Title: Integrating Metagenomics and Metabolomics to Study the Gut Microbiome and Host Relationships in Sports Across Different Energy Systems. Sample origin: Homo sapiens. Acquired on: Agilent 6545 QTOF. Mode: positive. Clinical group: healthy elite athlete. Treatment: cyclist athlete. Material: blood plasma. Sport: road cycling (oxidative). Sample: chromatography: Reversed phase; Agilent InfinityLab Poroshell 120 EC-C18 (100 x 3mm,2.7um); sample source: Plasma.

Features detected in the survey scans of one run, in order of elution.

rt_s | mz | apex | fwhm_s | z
613 | 510.278 | 5.8e3 | 4 | -
613 | 506.264 | 5.5e3 | 4 | -
613 | 606.259 | 5.1e3 | 4 | -
613 | 415.212 | 4.2e3 | 4 | 1
613 | 567.226 | 4.1e3 | 4 | -
613 | 568.232 | 3.5e3 | 4 | -
613 | 557.198 | 3.5e3 | 4 | -
613 | 635.213 | 2.9e3 | 4 | -
613 | 101.060 | 2.8e3 | 4 | -
613 | 437.193 | 2.5e3 | 6 | -
613 | 450.299 | 2.4e3 | 4 | -
613 | 111.044 | 1.9e3 | 5 | -
613 | 625.184 | 1.8e3 | 6 | -
613 | 959.570 | 1.6e3 | 3 | -
613 | 615.155 | 1.6e3 | 4 | -
613 | 559.194 | 1.2e3 | 4 | -
614 | 106.087 | 8.2e3 | 5 | -
614 | 429.300 | 3.0e3 | 4 | -
614 | 89.940 | 2.7e3 | 50 | -
615 | 360.347 | 1.7e3 | 4 | -
615 | 360.327 | 1.2e3 | 5 | -
616 | 272.295 | 7.1e3 | 5 | -
617 | 80.940 | 1.8e3 | 4 | -
617 | 553.278 | 1.6e3 | 4 | -
617 | 1087.306 | 1.5e3 | 3 | -
618 | 339.269 | 2.1e3 | 5 | -
618 | 107.086 | 2.0e3 | 6 | -
618 | 161.132 | 1.8e3 | 5 | -
618 | 201.162 | 1.6e3 | 7 | -
619 | 512.335 | 6.3e3 | 4 | 1
619 | 311.258 | 1.7e3 | 5 | -
620 | 476.278 | 3.5e3 | 4 | -
621 | 194.118 | 4.3e3 | 116 | -
621 | 480.310 | 1.7e3 | 5 | -
622 | 106.942 | 1.4e3 | 9 | -
623 | 500.277 | 5.9e3 | 5 | 1
623 | 516.307 | 4.9e3 | 4 | -
623 | 85.942 | 1.8e3 | 15 | -
623 | 118.098 | 1.3e3 | 60 | -
624 | 540.306 | 4.1e3 | 4 | 1
624 | 382.272 | 4.0e3 | 5 | -
624 | 617.242 | 1.3e3 | 7 | -
625 | 121.064 | 2.1e3 | 43 | -
625 | 242.284 | 1.6e3 | 10 | -
626 | 106.992 | 2.3e3 | 19 | -
626 | 297.185 | 1.6e3 | 5 | -
626 | 470.287 | 1.2e3 | 4 | -
627 | 564.306 | 4.5e3 | 4 | -
627 | 641.240 | 1.5e3 | 5 | -
627 | 296.295 | 1.4e3 | 7 | -
627 | 416.339 | 1.3e3 | 6 | -
628 | 77.039 | 4.5e3 | 4 | -
628 | 298.310 | 4.4e3 | 4 | -
628 | 476.278 | 4.1e3 | 4 | -
628 | 106.086 | 1.7e3 | 7 | -
628 | 105.044 | 1.5e3 | 6 | -
629 | 369.280 | 1.2e3 | 4 | -
630 | 314.305 | 2.6e3 | 8 | 1
630 | 534.316 | 2.0e3 | 5 | -
630 | 255.138 | 1.9e3 | 6 | -
630 | 482.324 | 1.5e3 | 10 | -
631 | 104.107 | 6.6e3 | 6 | -
631 | 258.280 | 6.4e3 | 5 | -
631 | 509.337 | 2.9e3 | 4 | -
631 | 300.290 | 2.6e3 | 4 | -
631 | 506.324 | 2.6e3 | 5 | -
631 | 607.213 | 1.9e3 | 4 | -
632 | 360.348 | 8.5e3 | 4 | 1
632 | 540.306 | 7.9e3 | 4 | 1
632 | 272.296 | 7.3e3 | 4 | 1
632 | 560.291 | 2.3e3 | 4 | -
632 | 656.276 | 1.3e3 | 4 | -
632 | 337.274 | 1.3e3 | 5 | -
633 | 229.086 | 2.5e3 | 5 | -
633 | 478.263 | 1.8e3 | 4 | -
633 | 339.269 | 1.3e3 | 4 | -
634 | 332.316 | 3.9e3 | 3 | -
634 | 311.258 | 2.4e3 | 7 | -
634 | 327.100 | 1.4e3 | 4 | -
634 | 1087.315 | 1.3e3 | 11 | -
635 | 305.353 | 1.4e3 | 4 | -
635 | 119.049 | 1.3e3 | 13 | -
636 | 212.238 | 7.8e3 | 6 | 1
636 | 344.281 | 2.8e3 | 4 | -
637 | 422.326 | 3.0e3 | 4 | -
637 | 228.269 | 1.8e3 | 6 | -
637 | 564.290 | 1.6e3 | 5 | -
638 | 593.243 | 8.4e3 | 4 | 1
638 | 583.213 | 7.5e3 | 5 | 1
638 | 632.275 | 7.5e3 | 4 | 1
638 | 1011.601 | 6.2e3 | 3 | -
638 | 651.201 | 5.0e3 | 4 | 1
638 | 604.282 | 4.4e3 | 5 | -
638 | 476.314 | 4.3e3 | 4 | -
638 | 661.229 | 3.8e3 | 5 | 1
638 | 614.270 | 3.6e3 | 4 | -
638 | 457.233 | 3.1e3 | 4 | -
638 | 548.243 | 3.1e3 | 5 | -
638 | 643.172 | 2.5e3 | 3 | -
638 | 616.232 | 2.3e3 | 3 | -
